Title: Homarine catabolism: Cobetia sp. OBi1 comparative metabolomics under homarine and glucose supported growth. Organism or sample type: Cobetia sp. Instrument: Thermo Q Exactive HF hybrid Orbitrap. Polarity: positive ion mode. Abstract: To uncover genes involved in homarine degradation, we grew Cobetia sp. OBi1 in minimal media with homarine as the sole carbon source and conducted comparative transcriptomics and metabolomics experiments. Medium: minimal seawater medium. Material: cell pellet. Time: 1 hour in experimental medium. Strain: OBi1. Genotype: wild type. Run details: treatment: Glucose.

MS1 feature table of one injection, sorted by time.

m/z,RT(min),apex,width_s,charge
136.995,7.28,5.4e4,16,-
104.969,7.28,3.8e4,13,-
135.011,7.28,2.7e4,16,-
115.095,7.28,1.8e4,36,-
798.133,7.28,1.6e4,15,-
357.099,7.28,1.5e4,26,-
101.108,7.28,1.4e4,26,-
117.103,7.28,1.4e4,16,-
428.277,7.28,1.2e4,9,-
709.516,7.28,1.0e4,8,-
117.964,7.28,1.0e4,8,-
140.011,7.28,9.3e3,11,-
147.974,7.30,4.0e4,17,-
123.081,7.30,2.5e4,58,-
62.073,7.30,2.5e4,6,-
180.784,7.30,2.3e4,6,-
167.922,7.30,1.8e4,21,-
116.144,7.30,1.8e4,18,-
444.868,7.30,1.2e4,11,-
149.953,7.32,5.0e4,14,-
176.139,7.32,3.2e4,34,-
189.074,7.32,3.0e4,22,-
143.979,7.32,2.6e4,17,-
133.064,7.32,2.5e4,35,-
199.181,7.32,2.1e4,17,-
136.019,7.32,1.7e4,17,-
213.094,7.32,1.6e4,24,-
126.053,7.32,1.5e4,10,-
95.050,7.32,1.3e4,18,-
117.113,7.32,1.0e4,7,-
61.049,7.33,1.4e4,7,-
154.134,7.33,1.3e4,20,-
141.964,7.35,8.5e4,15,-
145.995,7.35,7.5e4,15,-
81.045,7.35,6.1e4,9,-
163.001,7.35,5.2e4,18,-
159.092,7.35,2.9e4,22,-
93.045,7.35,2.7e4,15,-
268.155,7.35,2.4e4,109,-
181.192,7.35,2.3e4,12,-
106.948,7.35,2.1e4,10,-
244.118,7.35,2.0e4,9,-
273.254,7.35,2.0e4,104,-
289.176,7.35,1.6e4,16,-
154.086,7.35,1.4e4,61,-
198.124,7.35,1.4e4,70,-
132.954,7.35,1.4e4,9,-
101.071,7.36,6.8e4,90,-
150.965,7.36,4.7e4,15,-
157.061,7.36,3.5e4,16,-
368.098,7.36,2.6e4,12,-
240.143,7.36,2.5e4,85,-
90.917,7.36,1.9e4,18,-
396.395,7.36,1.9e4,62,-
108.069,7.36,1.5e4,79,-
67.042,7.36,1.4e4,13,-
111.081,7.36,1.2e4,89,-
131.943,7.36,1.2e4,11,-
105.954,7.36,9.6e3,8,-
191.111,7.38,3.4e4,49,-
108.927,7.38,3.1e4,21,-
144.081,7.38,2.6e4,23,-
680.481,7.38,2.6e4,24,-
146.060,7.38,2.0e4,23,-
226.108,7.38,1.5e4,85,-
171.049,7.38,1.4e4,11,-
75.094,7.38,1.2e4,95,-
139.143,7.39,8.5e4,7,-
60.058,7.39,5.5e4,12,-
191.090,7.39,5.4e4,21,-
62.073,7.39,5.1e4,7,-
215.139,7.39,2.1e4,20,-
173.092,7.39,2.0e4,27,-
128.071,7.39,1.5e4,45,-
166.098,7.39,1.5e4,39,-
227.029,7.41,2.4e4,24,-
232.095,7.41,2.3e4,11,-
146.082,7.41,2.3e4,25,-
114.987,7.41,1.9e4,28,-
173.048,7.41,1.4e4,19,-
88.088,7.41,1.3e4,21,-
140.082,7.41,1.2e4,6,-
187.037,7.42,4.0e4,15,-
141.114,7.42,3.6e4,58,-
63.081,7.42,1.6e4,19,-
425.025,7.42,1.2e4,22,-
126.128,7.42,9.8e3,8,-
142.080,7.44,6.7e4,40,-
122.097,7.44,6.0e4,9,-
60.058,7.44,4.7e4,4,-
113.000,7.46,4.0e4,16,-
151.097,7.46,1.8e4,9,-
98.091,7.46,1.5e4,15,-
185.165,7.46,1.4e4,82,-
128.107,7.46,1.3e4,18,-
160.134,7.46,9.7e3,48,-
104.108,7.46,9.3e3,8,-
208.116,7.47,7.3e4,24,-
125.107,7.47,7.2e4,19,-
139.051,7.47,5.4e4,19,-
197.040,7.47,4.3e4,64,-
354.052,7.47,4.2e4,170,-
125.110,7.47,3.5e4,16,-
312.888,7.47,2.1e4,25,-
607.743,7.47,1.6e4,24,-
244.264,7.47,1.6e4,58,-
261.121,7.47,1.5e4,15,-
202.078,7.47,1.2e4,12,-
318.301,7.47,1.0e4,33,-
384.359,7.47,8.8e3,12,-
62.073,7.49,6.8e4,10,-
605.745,7.49,2.8e4,20,-
124.461,7.49,2.4e4,11,-
310.890,7.49,2.0e4,24,-
131.163,7.49,1.8e4,56,-
109.102,7.49,1.6e4,79,-
460.270,7.49,1.2e4,45,-
123.742,7.51,2.8e4,13,-
123.998,7.51,1.7e4,17,-
124.203,7.51,1.7e4,14,-
98.090,7.51,1.6e4,7,-
100.040,7.51,1.5e4,116,-
508.792,7.51,1.2e4,5,-
165.139,7.51,1.1e4,54,-
116.985,7.52,2.2e4,19,-
520.356,7.52,1.9e4,31,-
603.747,7.52,1.6e4,23,-
126.066,7.52,1.5e4,127,-
186.197,7.52,9.7e3,66,-
60.058,7.54,4.3e4,5,-
124.461,7.54,2.1e4,7,-
360.181,7.54,9.6e3,25,-
164.137,7.54,9.4e3,8,-
308.893,7.54,8.8e3,7,-
198.113,7.54,8.1e3,38,-
372.152,7.55,1.6e4,22,-
231.252,7.55,8.7e3,19,-
153.054,7.55,8.5e3,15,-
176.092,7.57,9.8e3,7,-
123.971,7.57,9.3e3,6,-
172.097,7.57,9.0e3,30,-
98.091,7.59,1.7e4,28,-
183.169,7.59,1.3e4,87,-
132.121,7.59,1.2e4,45,-
180.102,7.59,1.1e4,29,-
175.054,7.59,7.9e3,8,-
93.045,7.61,2.1e4,46,-
244.191,7.61,1.2e4,73,-
286.213,7.61,9.3e3,39,-
438.380,7.61,8.4e3,9,-
60.058,7.62,2.5e4,9,-
141.034,7.62,2.2e4,20,-
117.066,7.62,1.2e4,67,-
506.794,7.62,8.4e3,4,-
220.118,7.64,7.9e4,17,-
291.070,7.64,5.0e4,24,-
199.038,7.64,4.0e4,63,-
166.050,7.64,1.4e4,72,-
138.043,7.64,1.3e4,14,-
273.077,7.64,9.5e3,16,-
610.700,7.64,9.5e3,10,-
314.146,7.65,6.0e4,21,-
153.041,7.65,1.1e4,23,-
262.238,7.65,1.1e4,85,-
184.072,7.67,1.7e4,15,-
290.086,7.69,2.6e4,17,-
212.212,7.69,1.3e4,100,-
241.060,7.69,9.7e3,36,-
128.082,7.70,1.1e4,70,-
307.044,7.70,1.0e4,23,-
227.027,7.70,8.2e3,10,-
304.176,7.72,8.0e3,7,-
137.130,7.78,2.1e4,16,-
92.132,7.78,1.9e4,16,-
315.150,7.78,8.2e3,18,-
138.137,7.79,7.4e4,17,-
207.124,7.79,1.2e4,58,-
371.327,7.79,9.9e3,26,-
105.954,7.79,9.6e3,34,-
312.230,7.79,8.4e3,17,-
93.138,7.83,6.1e4,21,-
304.187,7.83,1.0e4,23,-
140.127,7.84,2.7e4,194,-
120.056,7.84,2.7e4,17,-
194.068,7.84,2.0e4,15,-
120.081,7.84,1.7e4,35,-
134.097,7.84,1.1e4,29,-
150.113,7.84,9.5e3,46,-
136.022,7.84,8.7e3,13,-
142.087,7.84,8.3e3,15,-
96.056,7.86,4.0e4,17,-
111.067,7.86,3.9e4,160,-
164.067,7.86,3.9e4,99,-
237.912,7.86,1.8e4,32,-
85.052,7.86,1.6e4,16,-
233.113,7.86,1.5e4,57,-
106.066,7.86,1.5e4,24,-
115.095,7.86,1.3e4,89,-
123.075,7.86,1.1e4,38,-
340.268,7.86,1.0e4,23,-
